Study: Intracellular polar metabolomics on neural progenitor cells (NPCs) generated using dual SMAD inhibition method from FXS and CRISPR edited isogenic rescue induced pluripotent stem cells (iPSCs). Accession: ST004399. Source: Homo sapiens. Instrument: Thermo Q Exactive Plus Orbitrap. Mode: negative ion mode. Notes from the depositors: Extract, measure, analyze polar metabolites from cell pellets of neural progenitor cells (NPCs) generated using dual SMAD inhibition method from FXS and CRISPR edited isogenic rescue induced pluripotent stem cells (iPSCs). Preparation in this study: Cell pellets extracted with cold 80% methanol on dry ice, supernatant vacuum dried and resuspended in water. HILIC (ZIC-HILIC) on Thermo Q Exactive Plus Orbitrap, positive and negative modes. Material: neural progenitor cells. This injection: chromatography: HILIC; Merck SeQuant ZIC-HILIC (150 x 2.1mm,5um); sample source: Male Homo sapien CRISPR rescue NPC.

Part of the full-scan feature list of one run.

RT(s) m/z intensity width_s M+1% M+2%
443 239.003 1.9e5 6 - -
445 160.841 9.1e5 29 - -
445 87.007 8.1e5 13 - -
445 260.998 3.9e5 6 - -
445 371.136 3.1e5 11 36 -
445 120.011 1.7e5 17 - -
445 244.023 1.7e5 9 - -
445 307.067 1.4e5 9 - -
445 227.015 1.3e5 12 - -
445 192.051 1.2e5 7 - -
445 370.140 1.1e5 10 - -
445 293.055 8.0e4 9 - -
446 138.874 1.4e5 10 - -
446 259.059 1.4e5 7 - -
448 165.836 8.2e5 19 - -
448 163.839 7.2e5 21 - -
448 166.834 5.4e5 17 - -
448 168.831 3.0e5 17 - -
448 146.035 2.9e5 14 - -
448 133.040 2.6e5 7 - -
448 217.057 1.8e5 7 - -
448 136.876 1.6e5 11 - -
448 295.026 1.4e5 8 - -
448 230.104 1.4e5 6 - -
448 252.055 1.1e5 7 - -
448 126.055 1.0e5 9 - -
448 230.904 9.1e4 13 - -
448 378.152 8.1e4 9 - -
449 145.013 1.0e6 14 - -
449 131.889 9.9e5 6 - -
449 148.051 8.4e5 7 - -
449 133.050 7.7e5 41 - -
449 136.050 7.4e5 7 - -
449 363.023 7.3e5 16 14 -
449 92.024 7.3e5 10 - -
449 122.035 7.2e5 7 - -
449 134.035 7.0e5 14 - -
449 163.061 6.5e5 13 - -
449 159.067 6.5e5 7 - -
449 93.008 5.3e5 7 - -
449 175.062 5.1e5 7 - -
449 124.050 5.1e5 7 - -
449 107.024 4.7e5 6 - -
449 147.067 4.5e5 7 - -
449 110.035 4.5e5 6 - -
449 108.019 3.9e5 7 - -
449 137.035 3.8e5 7 - -
449 125.034 3.5e5 9 - -
449 172.062 3.2e5 7 - -
449 177.077 3.0e5 7 - -
449 160.062 3.0e5 7 - -
449 95.024 3.0e5 7 - -
449 202.073 2.8e5 14 - -
449 160.051 2.7e5 10 - -
449 173.082 2.7e5 7 - -
449 116.024 2.4e5 10 - -
449 152.045 2.3e5 7 - -
449 164.046 2.3e5 7 - -
449 214.073 2.3e5 11 - -
449 119.024 2.3e5 13 - -
449 146.071 2.1e5 17 - -
449 94.003 2.1e5 6 - -
449 418.112 2.0e5 14 19 31
449 120.019 2.0e5 6 - -
449 188.057 2.0e5 6 - -
449 166.061 1.9e5 7 - -
449 185.082 1.9e5 7 - -
449 150.030 1.7e5 6 - -
449 162.078 1.7e5 6 - -
449 140.045 1.5e5 7 - -
449 200.093 1.5e5 11 - -
449 221.049 1.4e5 16 - -
449 178.072 1.3e5 7 - -
449 177.041 1.3e5 6 - -
449 98.035 1.0e5 6 - -
450 129.892 9.7e5 7 - -
450 144.869 4.3e5 9 - -
450 267.035 2.3e5 13 - -
450 362.027 1.9e5 14 - -
450 127.050 1.0e5 6 - -
450 268.801 8.9e4 13 - -
451 441.000 1.4e5 13 32 -
451 348.087 1.3e5 17 - -
451 223.028 9.0e4 13 - -
452 220.048 8.1e5 17 - -
452 406.902 8.0e5 13 20 15
452 207.068 2.3e5 16 - -
452 287.042 1.8e5 11 - -
452 154.915 8.9e4 7 - -
452 192.889 8.6e4 7 - -
452 312.899 1.5e5 11 - -
453 320.092 3.8e5 9 12 -
453 78.958 3.1e5 11 - -
453 399.144 2.2e5 14 18 -
453 379.083 1.8e5 16 - -
453 365.889 1.7e5 10 - -
453 174.946 1.6e5 9 - -
453 174.954 1.6e5 19 - -
453 112.922 1.5e5 16 - -
453 126.902 1.3e5 10 - -
453 444.864 9.4e4 10 - -
453 424.856 8.7e4 9 - -
455 146.866 6.3e5 13 - -
455 197.022 5.4e5 14 - -
455 126.935 3.5e5 27 - -
455 199.019 2.0e5 11 - -
455 132.041 1.6e5 24 - -
455 430.835 1.4e5 9 33 24
455 277.931 1.2e5 13 - -
455 150.886 1.1e5 10 - -
455 396.865 1.0e5 11 - -
455 484.880 9.1e4 11 26 -
455 307.080 8.5e4 13 - -
455 134.053 7.9e4 9 - -
455 292.892 7.4e5 10 - -
455 304.063 6.7e5 15 14 -
455 346.879 2.4e5 10 31 51
455 293.891 1.6e5 10 - -
455 260.918 9.9e4 12 - -
455 508.813 9.4e4 10 36 28
456 258.921 9.9e5 12 - -
456 233.924 9.5e5 13 13 8
456 364.889 9.1e5 10 - -
456 287.912 7.3e5 13 17 47
456 246.057 6.8e5 16 10 35
456 234.921 6.8e5 12 - -
456 276.932 6.6e5 12 - -
456 144.868 6.5e5 6 - -
456 377.086 5.8e5 14 14 -
456 370.869 5.6e5 10 26 19
456 268.901 5.0e5 11 - -
456 198.954 4.8e5 11 - -
456 366.886 3.9e5 10 - -
456 346.891 3.2e5 10 17 50
456 196.064 2.6e5 14 - -
456 110.925 2.3e5 14 - -
456 148.863 2.3e5 11 - -
456 270.898 2.1e5 10 - -
456 290.906 1.9e5 13 - -
456 279.039 1.8e5 13 - -
456 245.125 1.8e5 9 - -
456 259.921 1.8e5 12 - -
456 442.867 1.8e5 9 34 -
456 275.935 1.5e5 13 - -
456 131.044 1.4e5 26 - -
456 294.888 1.3e5 10 - -
456 108.901 1.2e5 14 - -
456 156.042 1.2e5 10 - -
456 197.957 1.2e5 6 - -
456 335.902 1.1e5 14 - -
456 152.883 9.1e4 7 - -
456 330.919 8.9e5 14 31 48
456 306.077 7.5e5 10 - -
456 326.065 4.6e5 9 - -
456 336.899 4.0e5 15 22 17
456 329.923 2.0e5 13 - -
456 344.110 1.6e5 5 14 -
456 328.062 1.5e5 10 17 -
458 209.934 9.8e5 26 19 41
458 312.908 9.5e5 14 25 39
458 91.029 4.1e5 7 - -
458 105.018 4.0e5 38 - -
458 321.049 2.9e5 7 8 -
458 212.928 2.5e5 23 - -
458 257.925 2.4e5 13 - -
458 311.912 2.0e5 15 - -
458 121.032 1.9e5 21 - -
458 234.002 1.9e5 6 - -
458 130.035 1.8e5 23 - -
458 150.041 1.4e5 84 - -
458 123.019 1.1e5 6 - -
458 130.013 9.8e4 10 - -
458 318.010 9.7e4 9 - -
458 143.047 8.6e4 17 - -
458 245.114 8.3e4 13 - -
458 234.015 9.3e4 9 - -
459 129.031 9.8e5 37 - -
459 73.028 7.8e5 38 - -
459 103.002 2.8e5 16 - -
459 321.003 1.8e5 6 - -
459 82.945 1.3e5 43 - -
459 187.097 1.3e5 23 - -
459 235.999 9.2e4 7 - -
459 231.099 8.2e4 9 - -
459 239.077 4.3e5 15 - -
459 319.006 4.2e5 6 - -
459 283.030 4.2e5 6 - -
459 361.007 3.6e5 5 13 -
459 360.011 9.0e4 7 - -
459 282.033 8.6e4 9 - -
459 358.126 8.5e4 16 - -
460 119.034 7.9e5 43 - -
460 146.045 2.8e5 27 - -
460 171.077 1.6e5 26 - -
460 396.114 1.3e5 6 - -
460 130.956 1.3e5 10 - -
460 170.045 1.3e5 17 - -
460 102.018 1.2e5 21 - -
461 332.045 1.8e5 11 14 -
462 162.838 9.6e5 29 - -
462 112.987 7.1e5 33 - -
462 190.035 4.4e5 60 - -
462 149.045 3.4e5 34 - -
462 369.121 3.2e5 5 12 -
462 164.835 2.9e5 6 - -
462 161.008 2.7e5 10 - -
462 167.836 1.4e5 10 - -
462 171.830 1.4e5 6 - -
462 245.007 1.2e5 6 - -
462 252.001 1.1e5 9 - -
463 201.801 1.7e5 9 - -
463 138.055 8.6e4 7 - -
465 295.007 2.3e5 13 - -
465 214.073 2.1e5 27 - -
465 225.089 1.9e5 17 - -
465 178.061 1.2e5 11 - -
465 97.039 1.1e5 10 - -
466 91.029 1.0e6 9 - -
466 133.051 9.4e5 13 - -
466 171.067 8.7e5 11 - -
466 118.040 8.6e5 11 - -
466 148.051 8.5e5 13 - -
466 157.051 8.4e5 11 - -
466 92.024 7.4e5 7 - -
466 134.035 7.1e5 13 - -
466 159.067 6.7e5 11 - -
466 136.050 6.5e5 17 - -
466 130.040 6.1e5 13 - -
466 293.010 5.9e5 11 - -
466 175.062 5.8e5 7 - -
466 120.056 5.7e5 9 - -
466 105.045 5.6e5 11 - -
466 186.078 5.1e5 13 - -
466 189.077 4.5e5 9 - -
466 150.066 4.4e5 11 - -
466 93.008 4.4e5 31 - -
466 147.067 4.2e5 11 - -
466 216.088 4.1e5 44 - -
466 162.066 4.0e5 11 - -
466 124.050 4.0e5 13 - -
466 255.822 3.9e5 5 - -
466 172.062 3.8e5 11 - -
466 144.056 3.8e5 11 - -
466 110.035 3.7e5 14 - -
466 198.078 3.5e5 11 - -
466 187.062 3.4e5 7 - -
466 177.077 3.2e5 11 - -
466 146.071 3.2e5 11 - -
466 160.051 2.9e5 11 - -
466 95.024 2.8e5 30 - -
466 173.082 2.8e5 13 - -
466 188.057 2.6e5 9 - -
466 210.078 2.6e5 10 - -
466 133.040 2.5e5 11 - -
466 116.024 2.4e5 7 - -
466 184.062 2.2e5 33 - -
466 119.024 2.2e5 10 - -
466 146.035 2.2e5 11 - -
466 164.046 2.1e5 11 - -
466 201.077 2.1e5 10 - -
466 99.019 2.1e5 9 - -
466 158.071 2.1e5 6 - -
466 196.062 2.0e5 6 - -
466 183.067 1.9e5 7 - -
466 161.082 1.9e5 6 - -
466 123.019 1.9e5 7 - -
466 139.050 1.9e5 26 - -
466 213.089 1.8e5 19 - -
466 134.071 1.8e5 6 - -
466 174.066 1.8e5 6 - -
466 200.093 1.8e5 11 - -
466 120.019 1.7e5 7 - -
466 164.082 1.6e5 6 - -
466 204.088 1.6e5 7 - -
466 241.084 1.5e5 5 - -
466 212.094 1.5e5 10 - -
466 119.060 1.5e5 18 - -
466 185.082 1.5e5 11 - -
466 156.056 1.5e5 10 - -
466 162.077 1.5e5 7 - -
466 150.030 1.5e5 10 - -
466 89.013 1.5e5 13 - -
466 239.105 1.5e5 7 - -
466 138.030 1.4e5 6 - -
466 259.816 1.4e5 5 - -
466 94.003 1.4e5 6 - -
466 227.104 1.4e5 11 - -
466 193.072 1.4e5 26 - -
466 200.057 1.4e5 10 - -
466 230.104 1.4e5 6 - -
466 180.066 1.4e5 37 - -
466 191.057 1.4e5 10 - -
466 96.055 1.3e5 6 - -
466 165.077 1.3e5 17 - -
466 203.093 1.3e5 7 - -
466 135.066 1.3e5 7 - -
466 155.035 1.3e5 9 - -
466 148.062 1.2e5 11 - -
466 169.051 1.2e5 13 - -
466 199.061 1.2e5 9 - -
466 185.046 1.2e5 11 - -
466 179.034 1.2e5 31 - -
466 203.056 1.1e5 17 - -
466 134.041 1.0e5 11 - -
466 151.061 1.0e5 6 - -
466 191.093 1.0e5 17 - -
466 172.051 1.0e5 7 - -
466 232.084 1.0e5 17 - -
466 251.105 9.7e4 6 - -
466 135.019 9.6e4 7 - -
466 158.035 9.4e4 9 - -
466 239.023 9.3e4 21 - -
466 176.082 9.1e4 10 - -
466 94.991 8.7e4 10 - -
466 269.116 8.5e4 6 - -
466 163.049 8.1e4 7 - -
466 257.819 4.2e5 5 - -
468 108.055 1.5e5 11 - -
468 176.009 1.5e5 6 - -
468 382.075 1.5e5 10 - -
468 137.023 1.2e5 33 - -
468 111.044 8.8e4 7 - -
468 162.030 8.6e4 11 - -
468 275.000 8.5e4 11 - -
468 137.071 8.2e4 7 - -
469 193.065 6.1e5 11 - -
469 100.984 1.0e5 6 - -
469 185.111 8.8e4 16 - -
469 227.008 8.2e4 7 - -
469 259.091 1.0e5 7 - -
470 90.008 7.4e5 17 - -
470 211.001 6.2e5 13 - -
470 230.067 3.3e5 14 11 -
470 347.075 3.0e5 13 11 33
470 72.008 2.8e5 11 - -
470 228.051 2.6e5 17 8 -
470 148.014 2.0e5 11 - -
470 211.075 1.7e5 13 - -
470 164.071 8.0e4 23 - -
471 664.118 8.4e5 11 23 6
472 112.050 3.1e5 9 - -
472 383.100 2.1e5 13 15 -
472 171.138 1.4e5 31 - -
472 148.062 1.2e5 9 - -
472 167.057 1.2e5 11 - -
472 139.039 1.1e5 41 - -
472 295.102 8.3e4 7 - -
472 292.016 2.5e5 10 - -
473 177.040 3.6e5 14 - -
473 160.060 3.2e5 21 - -
473 135.970 1.8e5 33 - -
473 353.090 1.1e5 13 - -
473 157.030 9.7e4 6 - -
475 152.001 3.4e5 18 - -
475 292.067 2.5e5 10 9 -
475 334.126 1.6e5 9 - -
475 134.864 1.2e5 11 - -
475 171.102 1.2e5 21 - -
475 144.037 1.2e5 14 - -
475 328.028 9.9e4 10 - -
475 271.103 9.9e4 7 - -
475 258.062 8.3e4 10 - -
475 310.078 2.6e5 11 - -
476 122.035 9.5e5 7 - -
476 120.056 8.2e5 16 - -
476 139.983 5.5e5 13 - -
476 108.019 4.2e5 9 - -
476 106.980 2.7e5 24 - -
476 138.066 2.6e5 9 - -
476 93.045 2.5e5 13 - -
476 135.055 2.4e5 27 - -
476 166.061 2.2e5 27 - -
476 78.958 1.9e5 17 - -
476 138.019 1.5e5 31 - -
476 226.073 1.4e5 9 - -
476 166.050 1.4e5 58 - -
476 153.030 1.3e5 18 - -
476 155.058 1.3e5 10 - -
476 244.083 1.1e5 26 - -
476 180.041 9.1e4 6 - -
476 307.114 2.4e5 11 10 5
477 97.028 7.3e5 137 - -
477 387.165 1.8e5 9 - -
477 242.080 1.6e5 11 - -
477 110.071 1.5e5 13 - -
477 140.071 1.5e5 30 - -
477 341.150 1.2e5 9 - -
477 155.946 1.0e5 13 - -
477 211.083 9.7e4 9 - -
477 152.034 9.4e4 27 - -
477 96.044 8.9e4 16 - -
479 318.096 4.1e5 11 7 -
479 283.114 3.7e5 7 7 -
479 256.095 3.3e5 11 7 -
479 197.021 3.3e5 10 - -
479 173.957 2.5e5 14 - -
479 174.954 1.8e5 14 - -
479 96.008 1.6e5 16 - -
479 91.039 1.4e5 16 - -
479 110.974 1.4e5 27 - -
